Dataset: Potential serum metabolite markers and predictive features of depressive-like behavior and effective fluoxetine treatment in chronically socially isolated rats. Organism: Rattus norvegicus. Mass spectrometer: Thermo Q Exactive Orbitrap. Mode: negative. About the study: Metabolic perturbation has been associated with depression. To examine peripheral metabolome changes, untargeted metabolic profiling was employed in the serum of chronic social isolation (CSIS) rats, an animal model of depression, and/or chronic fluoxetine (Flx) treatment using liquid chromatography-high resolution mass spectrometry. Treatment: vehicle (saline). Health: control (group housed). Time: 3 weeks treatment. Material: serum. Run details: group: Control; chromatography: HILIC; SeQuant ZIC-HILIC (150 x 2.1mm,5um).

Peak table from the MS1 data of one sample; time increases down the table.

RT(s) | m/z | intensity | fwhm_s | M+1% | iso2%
1294 | 100.0050 | 2.1e4 | 796 | - | -
1294 | 269.0253 | 1.0e4 | 83 | - | -
1298 | 99.9267 | 9.0e3 | 73 | - | -
1301 | 122.8996 | 1.1e4 | 398 | - | -
1304 | 162.8401 | 3.8e5 | 252 | - | -
1304 | 116.9085 | 2.5e5 | 13 | - | -
1304 | 86.0002 | 1.3e5 | 16 | - | -
1304 | 187.0427 | 2.0e4 | 100 | - | -
1304 | 292.9866 | 1.6e4 | 87 | - | -
1308 | 160.8430 | 3.5e5 | 46 | - | -
1311 | 101.0254 | 1.6e5 | 33 | - | -
1314 | 89.0468 | 2.7e4 | 16 | - | -
1314 | 77.0157 | 1.5e4 | 73 | - | -
1314 | 127.0413 | 1.5e4 | 408 | - | -
1314 | 78.9191 | 8.4e3 | 411 | - | -
1317 | 73.9707 | 7.0e4 | 143 | - | -
1317 | 94.9728 | 3.8e4 | 821 | - | -
1321 | 89.0379 | 1.2e4 | 20 | - | -
1327 | 61.9882 | 4.4e5 | 13 | - | -
1331 | 75.0090 | 3.8e5 | 50 | - | -
1331 | 89.0475 | 6.0e4 | 27 | - | -
1331 | 89.0342 | 4.0e4 | 37 | - | -
1331 | 89.0159 | 3.6e4 | 50 | - | -
1331 | 112.9838 | 1.6e4 | 50 | - | -
1334 | 141.0570 | 8.6e3 | 255 | - | -
1337 | 260.9161 | 1.8e4 | 20 | - | -
1337 | 89.0427 | 1.3e4 | 43 | - | -
1337 | 192.9456 | 1.3e4 | 30 | - | -
1337 | 150.9173 | 1.0e4 | 20 | - | -
1341 | 192.9294 | 3.1e5 | 23 | 3 | 36
1341 | 146.9245 | 1.5e5 | 23 | - | -
1341 | 90.9341 | 8.4e4 | 27 | - | -
1341 | 148.9198 | 5.5e4 | 27 | - | -
1341 | 190.9503 | 3.1e4 | 27 | - | -
1341 | 92.9298 | 2.3e4 | 20 | - | -
1341 | 102.9345 | 2.1e4 | 23 | - | -
1341 | 148.9400 | 1.6e4 | 23 | - | -
1341 | 196.9223 | 1.6e4 | 30 | - | -
1341 | 112.9911 | 1.6e4 | 150 | - | -
1341 | 206.9450 | 1.4e4 | 20 | - | -
1341 | 258.9368 | 1.2e4 | 23 | - | -
1341 | 89.0064 | 1.1e4 | 50 | - | -
1341 | 103.9520 | 1.0e4 | 53 | - | -
1341 | 160.9400 | 9.9e3 | 13 | - | -
1344 | 101.0254 | 1.4e5 | 17 | - | -
1344 | 91.0072 | 1.2e4 | 37 | - | -
1344 | 302.9631 | 1.0e4 | 23 | - | -
1344 | 236.9552 | 8.9e3 | 23 | - | -
1347 | 326.9242 | 9.7e3 | 23 | - | -
1351 | 89.0024 | 6.0e4 | 20 | - | -
1361 | 160.8430 | 5.5e5 | 23 | - | -
1361 | 120.9025 | 7.5e4 | 53 | - | -
1361 | 89.0026 | 6.3e4 | 106 | - | -
1364 | 101.0254 | 1.4e5 | 33 | - | -
1364 | 145.0518 | 4.0e4 | 93 | - | -
1364 | 193.9273 | 1.6e4 | 20 | - | -
1364 | 149.9378 | 1.0e4 | 13 | - | -
1364 | 190.9196 | 8.5e3 | 37 | - | -
1367 | 129.0570 | 3.0e5 | 27 | - | -
1367 | 118.9054 | 2.5e5 | 23 | - | -
1367 | 178.9212 | 2.0e5 | 70 | - | -
1367 | 136.8643 | 1.7e5 | 545 | - | -
1367 | 214.8976 | 6.4e4 | 120 | - | -
1367 | 216.8944 | 4.1e4 | 143 | - | -
1367 | 89.0482 | 3.8e4 | 27 | - | -
1371 | 332.9000 | 1.3e4 | 43 | - | -
1371 | 254.8057 | 1.1e4 | 60 | - | -
1371 | 181.9313 | 9.4e3 | 126 | - | -
1371 | 124.8869 | 9.2e3 | 80 | - | -
1374 | 61.9882 | 5.0e5 | 60 | - | -
1374 | 334.8794 | 6.7e4 | 30 | 9 | 12
1374 | 386.8410 | 4.6e4 | 23 | - | -
1374 | 207.9190 | 4.0e4 | 37 | - | -
1374 | 160.9553 | 2.9e4 | 30 | - | -
1374 | 240.9111 | 2.8e4 | 30 | - | -
1374 | 256.9366 | 2.2e4 | 103 | - | -
1374 | 326.9033 | 2.1e4 | 53 | - | -
1374 | 320.8861 | 1.9e4 | 30 | - | -
1374 | 404.8459 | 1.9e4 | 37 | - | -
1374 | 206.9732 | 1.8e4 | 189 | - | -
1374 | 470.8539 | 1.8e4 | 37 | - | -
1374 | 302.9419 | 1.7e4 | 73 | - | -
1374 | 334.8634 | 1.7e4 | 30 | - | -
1374 | 98.9078 | 1.5e4 | 96 | - | -
1374 | 308.8635 | 1.5e4 | 27 | - | -
1374 | 408.8228 | 1.5e4 | 27 | - | -
1374 | 482.7888 | 1.5e4 | 33 | - | -
1374 | 472.8331 | 1.5e4 | 30 | - | -
1374 | 243.9131 | 1.5e4 | 33 | - | -
1374 | 324.8504 | 1.2e4 | 30 | - | -
1374 | 251.9449 | 1.2e4 | 33 | - | -
1374 | 430.8667 | 1.1e4 | 30 | - | -
1374 | 248.8871 | 1.0e4 | 33 | - | -
1374 | 376.8122 | 1.0e4 | 50 | - | -
1374 | 332.8837 | 9.6e3 | 23 | - | -
1374 | 121.9145 | 8.8e3 | 153 | - | -
1374 | 88.9889 | 8.7e3 | 153 | - | -
1374 | 476.7758 | 8.5e3 | 27 | - | -
1377 | 102.9498 | 3.1e5 | 33 | - | -
1377 | 188.9499 | 2.0e5 | 43 | 3 | -
